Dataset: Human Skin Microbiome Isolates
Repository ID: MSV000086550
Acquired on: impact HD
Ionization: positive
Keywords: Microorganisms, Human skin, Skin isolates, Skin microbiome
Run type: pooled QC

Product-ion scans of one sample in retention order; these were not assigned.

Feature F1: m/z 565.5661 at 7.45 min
282.2677 (100), 310.3011 (91), 283.2685 (26), 327.3261 (24), 311.3030 (21), 299.2939 (17), 281.2868 (15), 309.3170 (15), 312.3118 (5), 184.8715 (5), 300.2953 (4), 328.3303 (4), 226.9357 (4), 284.2789 (4)

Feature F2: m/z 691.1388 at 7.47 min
691.1396 (100), 687.4434 (8), 688.4443 (6), 223.0490 (4), 301.0506 (4), 357.0596 (4), 299.0552 (4), 300.0499 (3), 225.0440 (2), 355.0623 (2), 226.0325 (2), 356.0612 (2), 689.4888 (2), 285.0039 (2)

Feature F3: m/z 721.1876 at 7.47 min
721.1850 (100), 685.4340 (50), 357.0616 (13), 361.0199 (11), 237.0645 (10), 238.0665 (7), 356.0614 (7), 355.0630 (7), 360.0182 (6), 358.0606 (5), 686.4380 (5), 284.9985 (5), 587.5467 (4), 239.0618 (4)

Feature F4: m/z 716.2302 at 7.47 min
355.0614 (100), 237.0648 (86), 359.0210 (63), 299.0497 (46), 356.0627 (40), 223.0477 (35), 284.9984 (35), 429.0835 (34), 238.0669 (20), 225.0265 (18), 357.0604 (18), 167.0371 (17), 360.0221 (17), 430.0801 (16)

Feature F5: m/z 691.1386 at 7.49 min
691.1402 (100), 687.4427 (8), 688.4453 (6), 299.0498 (4), 357.0592 (3), 223.0496 (3), 355.0579 (3), 301.0502 (3), 356.0633 (3), 311.2820 (2), 689.5123 (2), 300.0531 (2), 689.4510 (2), 225.0411 (2)

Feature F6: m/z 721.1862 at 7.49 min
721.1860 (100), 685.4396 (25), 237.0656 (18), 357.0604 (13), 355.0620 (9), 361.0211 (9), 239.0639 (8), 356.0615 (8), 299.0502 (7), 359.0212 (7), 358.0598 (5), 284.9984 (5), 360.0204 (5), 300.0516 (5)

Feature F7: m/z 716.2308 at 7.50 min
355.0617 (100), 237.0653 (91), 359.0204 (57), 299.0507 (45), 356.0624 (37), 284.9987 (30), 429.0811 (30), 357.0589 (27), 223.0491 (25), 360.0211 (22), 238.0665 (21), 225.0287 (21), 371.0934 (17), 341.0106 (15)

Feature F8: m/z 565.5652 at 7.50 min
310.3009 (100), 282.2674 (92), 283.2694 (25), 299.2941 (18), 311.3037 (17), 327.3300 (15), 281.2861 (11), 309.3167 (10), 284.2799 (8), 90.9498 (7), 563.3839 (6), 565.5721 (5), 563.3470 (5), 184.8705 (4)

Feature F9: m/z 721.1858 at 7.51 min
721.1852 (100), 685.4379 (21), 237.0661 (14), 357.0582 (10), 361.0175 (9), 355.0627 (7), 356.0632 (6), 238.0665 (6), 239.0625 (6), 301.0479 (5), 359.0230 (5), 360.0223 (5), 299.0505 (5), 300.0528 (4)

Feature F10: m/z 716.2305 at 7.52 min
355.0623 (100), 237.0654 (85), 359.0213 (63), 299.0507 (52), 356.0621 (39), 429.0831 (36), 284.9973 (36), 238.0652 (26), 223.0488 (24), 360.0188 (22), 371.0930 (21), 357.0594 (19), 341.0095 (15), 361.0180 (13)

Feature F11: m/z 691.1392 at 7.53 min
691.1385 (100), 687.4450 (26), 688.4483 (17), 689.5024 (9), 311.2853 (5), 225.0298 (5), 299.0504 (5), 226.9361 (5), 688.5847 (4), 300.0627 (4), 355.0649 (4), 687.5832 (4), 329.1462 (4), 358.0604 (4)

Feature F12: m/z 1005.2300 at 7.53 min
1005.2287 (100), 856.2076 (8), 855.2095 (8), 857.2153 (7), 541.1142 (5), 357.0561 (3), 359.0455 (3), 433.0691 (3), 858.2038 (3), 542.1201 (3), 543.1174 (2), 371.0941 (2), 434.0707 (2), 355.0599 (2)

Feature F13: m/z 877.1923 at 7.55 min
541.1188 (100), 542.1193 (45), 467.0979 (40), 543.1165 (35), 359.0494 (30), 433.0705 (28), 468.0971 (18), 615.1389 (12), 544.1196 (10), 469.0960 (10), 434.0712 (9), 360.0506 (7), 435.0686 (6), 616.1390 (6)

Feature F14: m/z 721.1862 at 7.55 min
721.1863 (100), 685.4383 (84), 237.0648 (29), 357.0591 (20), 239.0634 (17), 360.0186 (16), 361.0174 (16), 356.0652 (15), 359.0223 (14), 355.0644 (13), 238.0646 (12), 286.9973 (12), 299.0541 (12), 301.0497 (11)

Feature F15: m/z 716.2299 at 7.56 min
355.0618 (100), 237.0655 (100), 359.0208 (68), 356.0607 (46), 299.0510 (45), 284.9974 (41), 238.0668 (35), 429.0827 (32), 371.0927 (26), 357.0606 (21), 225.0313 (19), 223.0485 (18), 281.0388 (15), 341.0092 (15)

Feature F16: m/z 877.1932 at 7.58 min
541.1188 (100), 542.1191 (47), 467.0977 (41), 543.1176 (31), 433.0703 (30), 359.0488 (30), 468.0992 (15), 615.1392 (11), 544.1165 (11), 434.0710 (10), 360.0496 (10), 469.0963 (10), 435.0689 (8), 616.1390 (7)

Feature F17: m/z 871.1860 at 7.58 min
541.1181 (100), 467.0996 (33), 359.0479 (26), 433.0704 (21), 871.1896 (17), 615.1367 (14), 542.1196 (10), 285.0311 (3), 211.0037 (2), 136.9790 (2), 468.1087 (2)

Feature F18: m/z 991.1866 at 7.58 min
855.2119 (100), 856.2128 (83), 857.2081 (66), 858.2090 (33), 859.2128 (11), 541.1199 (10), 860.2084 (8), 542.1242 (6), 359.0482 (4), 433.0670 (4), 467.1006 (3), 543.1176 (3), 468.0961 (3), 991.1938 (2)

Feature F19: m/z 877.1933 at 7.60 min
541.1185 (100), 542.1195 (52), 467.0977 (37), 543.1174 (34), 359.0488 (32), 433.0706 (30), 468.0985 (16), 615.1385 (12), 434.0710 (12), 544.1179 (11), 469.0959 (9), 360.0492 (8), 435.0681 (7), 616.1396 (7)

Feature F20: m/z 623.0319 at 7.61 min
623.0311 (100), 540.0049 (91), 477.9834 (37), 558.0198 (35), 393.9623 (24), 475.9904 (22), 455.9840 (12), 413.9679 (12), 331.9475 (10), 415.9650 (10), 269.9248 (10), 289.9329 (9), 541.0067 (9), 351.9534 (9)

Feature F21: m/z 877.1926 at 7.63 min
541.1186 (100), 542.1201 (49), 467.0979 (37), 543.1177 (34), 359.0487 (30), 433.0700 (28), 468.0980 (14), 615.1393 (11), 544.1168 (11), 469.0965 (11), 434.0718 (10), 360.0510 (10), 616.1412 (6), 435.0681 (6)

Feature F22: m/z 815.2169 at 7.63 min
355.0617 (100), 299.0504 (65), 239.0819 (46), 356.0631 (36), 284.9978 (31), 167.0367 (28), 359.0198 (28), 300.0504 (23), 221.0696 (23), 149.0241 (22), 357.0604 (21), 415.0302 (20), 225.0259 (18), 281.0403 (17)

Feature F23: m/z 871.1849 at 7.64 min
541.1185 (100), 467.0970 (39), 433.0706 (25), 359.0498 (22), 615.1388 (12), 871.1835 (9), 542.1164 (8), 211.0022 (5), 285.0264 (4), 468.1007 (2)

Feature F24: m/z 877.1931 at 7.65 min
541.1188 (100), 542.1191 (50), 467.0976 (36), 543.1176 (35), 359.0490 (31), 433.0703 (29), 468.0988 (15), 615.1395 (11), 544.1176 (11), 434.0709 (10), 469.0969 (9), 360.0488 (8), 435.0690 (7), 616.1410 (6)

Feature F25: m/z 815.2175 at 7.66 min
355.0620 (100), 299.0515 (76), 356.0633 (48), 239.0805 (45), 284.9994 (38), 359.0224 (33), 167.0357 (28), 149.0242 (28), 281.0381 (23), 221.0679 (22), 357.0608 (21), 415.0308 (21), 300.0503 (16), 225.0278 (16)

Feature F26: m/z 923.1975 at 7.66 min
541.1188 (100), 855.2105 (58), 542.1185 (52), 856.2100 (46), 857.2108 (43), 359.0486 (39), 433.0703 (38), 543.1174 (35), 467.0986 (27), 858.2085 (20), 468.0984 (14), 434.0702 (12), 615.1398 (11), 544.1154 (10)

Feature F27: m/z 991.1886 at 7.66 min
855.2109 (100), 856.2121 (87), 857.2101 (74), 858.2101 (37), 859.2048 (13), 541.1184 (9), 860.2082 (6), 433.0713 (5), 542.1171 (4), 359.0471 (4), 543.1144 (4), 468.1038 (4), 467.0989 (3), 991.1804 (3)

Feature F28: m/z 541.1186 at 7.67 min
541.1179 (100), 301.0502 (9), 299.0500 (7), 256.2515 (6), 300.0491 (3), 346.9634 (3), 167.0369 (3), 283.2512 (2), 311.2888 (2), 149.0235 (2), 283.0371 (2), 282.2652 (2), 151.0222 (1), 239.0820 (1)

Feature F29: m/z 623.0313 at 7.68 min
540.0038 (100), 623.0331 (86), 477.9855 (37), 558.0158 (29), 475.9881 (25), 393.9667 (19), 455.9820 (14), 415.9672 (13), 351.9523 (13), 331.9470 (12), 413.9711 (8), 269.9243 (8), 478.9908 (8), 541.0089 (7)

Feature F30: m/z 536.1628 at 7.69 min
299.0511 (100), 167.0366 (30), 281.0388 (29), 149.0237 (27), 344.9677 (25), 300.0504 (23), 301.0479 (21), 415.0302 (15), 147.0455 (15), 225.0283 (13), 416.0299 (11), 239.0802 (9), 223.0480 (8), 282.0388 (8)

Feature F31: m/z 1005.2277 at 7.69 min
1005.2300 (100), 355.0636 (4), 855.2075 (4), 226.9352 (2), 857.2032 (2), 856.2221 (2), 541.1201 (2), 467.0895 (2), 1003.2281 (1), 373.0854 (1), 240.9485 (1), 565.0905 (1)

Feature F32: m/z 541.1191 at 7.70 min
541.1185 (100), 301.0500 (4), 256.2509 (2), 299.0508 (2), 300.0503 (2), 311.2818 (2), 281.0398 (1), 149.0231 (1), 167.0356 (1), 346.9642 (1), 90.9488 (1), 418.0285 (1), 302.0523 (1), 151.0222 (1)

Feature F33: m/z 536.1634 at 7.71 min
299.0509 (100), 149.0243 (33), 167.0363 (32), 300.0520 (30), 281.0396 (29), 344.9679 (19), 301.0482 (18), 415.0307 (15), 359.0188 (12), 345.9701 (10), 225.0288 (10), 239.0822 (10), 282.0386 (9), 360.0147 (8)

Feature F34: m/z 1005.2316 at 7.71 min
1005.2294 (100), 226.9355 (4), 1003.2520 (2), 355.0612 (2), 299.0502 (2), 467.0993 (1), 429.0773 (1), 430.0844 (1)

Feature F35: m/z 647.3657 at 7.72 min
647.3627 (100), 441.2857 (4), 158.9439 (4), 347.1679 (3), 226.9341 (3), 172.9625 (3), 423.2096 (2), 291.1061 (2), 645.4665 (2), 184.8702 (2), 369.1830 (2), 240.9483 (2)

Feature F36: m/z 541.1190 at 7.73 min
541.1191 (100), 301.0488 (4), 299.0512 (3), 256.2475 (2), 300.0516 (2), 302.0506 (2), 284.2837 (2), 167.0362 (2), 311.2800 (2), 283.0369 (2), 149.0266 (1), 417.0257 (1), 361.0215 (1), 283.2540 (1)

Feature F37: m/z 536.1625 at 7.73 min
299.0509 (100), 281.0394 (35), 300.0509 (34), 167.0352 (28), 149.0246 (26), 301.0493 (22), 344.9681 (21), 415.0309 (14), 239.0819 (13), 359.0212 (13), 147.0439 (12), 225.0278 (11), 282.0406 (10), 345.9690 (9)

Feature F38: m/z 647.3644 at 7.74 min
647.3640 (100), 172.9615 (2), 347.1680 (2), 519.2606 (2), 645.4850 (2), 226.9369 (1), 104.9663 (1), 645.3681 (1), 90.9519 (1), 147.0968 (1), 200.9274 (1)

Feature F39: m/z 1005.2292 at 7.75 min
1005.2286 (100), 226.9370 (4), 1003.2513 (3), 299.0552 (3), 565.0771 (3), 356.0705 (2), 200.9389 (2), 355.0621 (2), 158.9437 (2), 358.0563 (2)

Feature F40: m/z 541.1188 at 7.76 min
541.1183 (100), 301.0500 (4), 299.0504 (3), 300.0502 (2), 311.2830 (2), 283.0363 (2), 346.9688 (1), 256.2499 (1), 149.0246 (1), 302.0466 (1), 167.0359 (1), 283.2534 (1), 281.0414 (1), 417.0250 (1)

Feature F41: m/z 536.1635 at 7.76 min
299.0503 (100), 300.0517 (33), 281.0388 (31), 149.0245 (27), 167.0365 (27), 344.9676 (22), 415.0297 (19), 301.0501 (16), 359.0195 (14), 147.0439 (13), 239.0794 (10), 225.0277 (10), 282.0423 (9), 416.0291 (9)

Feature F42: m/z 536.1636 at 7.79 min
299.0507 (100), 281.0391 (29), 300.0516 (29), 167.0364 (25), 344.9686 (21), 149.0237 (20), 415.0315 (16), 301.0487 (14), 147.0446 (13), 282.0405 (13), 359.0209 (12), 239.0816 (10), 345.9661 (8), 326.9578 (7)

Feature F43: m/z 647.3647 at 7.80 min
647.3643 (100), 608.4175 (3), 441.2885 (2), 240.9528 (2), 347.1681 (2), 645.3961 (2), 645.3296 (2), 175.0152 (2), 158.9482 (1), 291.1037 (1), 184.8706 (1), 645.5079 (1), 90.9490 (1)

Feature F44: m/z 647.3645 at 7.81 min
647.3647 (100), 608.4171 (9), 347.1702 (7), 645.4698 (5), 172.9610 (5), 291.1025 (5), 441.2868 (5), 158.9442 (4), 226.9378 (4), 181.0658 (4), 644.5295 (3), 147.0945 (3), 184.8675 (3), 240.9526 (2)

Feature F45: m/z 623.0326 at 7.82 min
540.0053 (100), 623.0328 (66), 477.9861 (28), 558.0167 (21), 455.9827 (18), 393.9652 (18), 413.9720 (12), 415.9669 (12), 475.9883 (12), 541.0090 (9), 329.9457 (9), 331.9458 (8), 395.9614 (8), 289.9311 (8)

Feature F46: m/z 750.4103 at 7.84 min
709.3815 (100), 711.3825 (49), 710.3835 (48), 712.3850 (19), 88.0855 (8), 685.4352 (4), 713.3867 (4), 226.9354 (3), 693.3458 (3), 240.9538 (2)

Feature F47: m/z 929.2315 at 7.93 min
929.2310 (100), 355.0610 (25), 356.0636 (19), 357.0593 (17), 795.2084 (14), 299.0517 (13), 359.0200 (13), 796.2072 (10), 429.0832 (8), 284.9982 (8), 372.0959 (8), 430.0828 (8), 361.0193 (7), 223.0479 (7)

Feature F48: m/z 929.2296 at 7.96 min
929.2306 (100), 355.0624 (30), 356.0628 (20), 357.0595 (17), 359.0220 (13), 299.0518 (11), 429.0839 (9), 795.2056 (9), 371.0929 (8), 796.2089 (8), 360.0218 (7), 223.0492 (7), 300.0533 (7), 361.0179 (7)

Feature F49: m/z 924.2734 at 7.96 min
355.0611 (100), 371.0937 (39), 359.0201 (36), 429.0830 (33), 356.0621 (32), 299.0517 (32), 357.0593 (23), 223.0485 (20), 284.9984 (16), 372.0949 (13), 430.0849 (12), 445.1144 (11), 373.0821 (10), 297.0700 (10)

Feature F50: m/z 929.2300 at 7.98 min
929.2290 (100), 355.0611 (35), 356.0621 (21), 357.0597 (17), 299.0523 (14), 359.0205 (13), 360.0204 (11), 429.0831 (8), 371.0929 (8), 372.0950 (7), 430.0824 (7), 361.0179 (7), 284.9986 (7), 373.0920 (7)

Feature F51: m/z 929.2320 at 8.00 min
929.2301 (100), 355.0626 (28), 356.0618 (18), 357.0595 (16), 299.0519 (13), 359.0208 (12), 371.0939 (12), 360.0218 (8), 372.0933 (7), 430.0847 (7), 429.0849 (7), 284.9979 (7), 431.0820 (6), 223.0484 (6)

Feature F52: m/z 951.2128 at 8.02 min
541.1183 (100), 542.1191 (52), 433.0708 (42), 543.1172 (32), 467.0983 (32), 615.1384 (22), 434.0714 (16), 468.0990 (15), 616.1374 (14), 507.0906 (14), 469.0975 (10), 544.1183 (10), 435.0686 (9), 617.1392 (9)

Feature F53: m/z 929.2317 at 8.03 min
929.2309 (100), 355.0620 (31), 356.0631 (22), 357.0603 (17), 359.0201 (13), 299.0513 (12), 371.0942 (10), 360.0213 (8), 300.0519 (8), 223.0487 (8), 430.0845 (7), 429.0829 (7), 372.0942 (7), 361.0185 (7)

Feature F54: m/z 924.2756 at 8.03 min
355.0618 (100), 359.0197 (39), 356.0623 (36), 371.0934 (36), 429.0829 (33), 299.0517 (32), 357.0601 (23), 223.0482 (18), 284.9979 (15), 372.0949 (14), 430.0840 (13), 445.1150 (13), 373.0856 (11), 360.0219 (11)

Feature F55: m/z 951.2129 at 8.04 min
541.1190 (100), 542.1197 (54), 433.0705 (43), 543.1191 (37), 467.0976 (31), 615.1395 (23), 434.0708 (14), 616.1422 (14), 507.0925 (14), 468.0990 (13), 544.1192 (11), 469.0966 (9), 435.0692 (8), 617.1407 (8)

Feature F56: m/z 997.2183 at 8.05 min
541.1196 (100), 929.2309 (68), 930.2325 (59), 931.2316 (57), 433.0710 (50), 542.1190 (46), 543.1177 (33), 932.2305 (28), 507.0919 (22), 467.0986 (21), 615.1400 (18), 434.0723 (18), 933.2259 (13), 616.1411 (12)

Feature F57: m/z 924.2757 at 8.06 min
355.0616 (100), 359.0204 (38), 356.0626 (37), 371.0934 (34), 299.0515 (32), 429.0836 (29), 357.0608 (21), 223.0482 (20), 284.9980 (17), 430.0840 (14), 360.0215 (14), 372.0946 (13), 341.0095 (11), 445.1146 (10)

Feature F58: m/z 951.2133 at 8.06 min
541.1193 (100), 542.1191 (46), 433.0699 (36), 543.1181 (34), 467.0985 (29), 615.1401 (22), 507.0916 (13), 468.0997 (13), 434.0718 (12), 616.1410 (12), 544.1173 (9), 469.0974 (9), 617.1378 (9), 435.0695 (8)

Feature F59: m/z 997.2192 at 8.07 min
541.1189 (100), 929.2292 (63), 930.2311 (61), 931.2286 (53), 433.0696 (47), 542.1194 (47), 543.1180 (33), 932.2304 (29), 467.0980 (23), 615.1390 (21), 507.0922 (17), 434.0711 (17), 933.2310 (13), 616.1407 (13)

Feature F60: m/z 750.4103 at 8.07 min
709.3832 (100), 711.3824 (52), 710.3850 (46), 712.3854 (17), 88.0842 (5), 685.4370 (3), 693.3597 (2), 695.3406 (2)
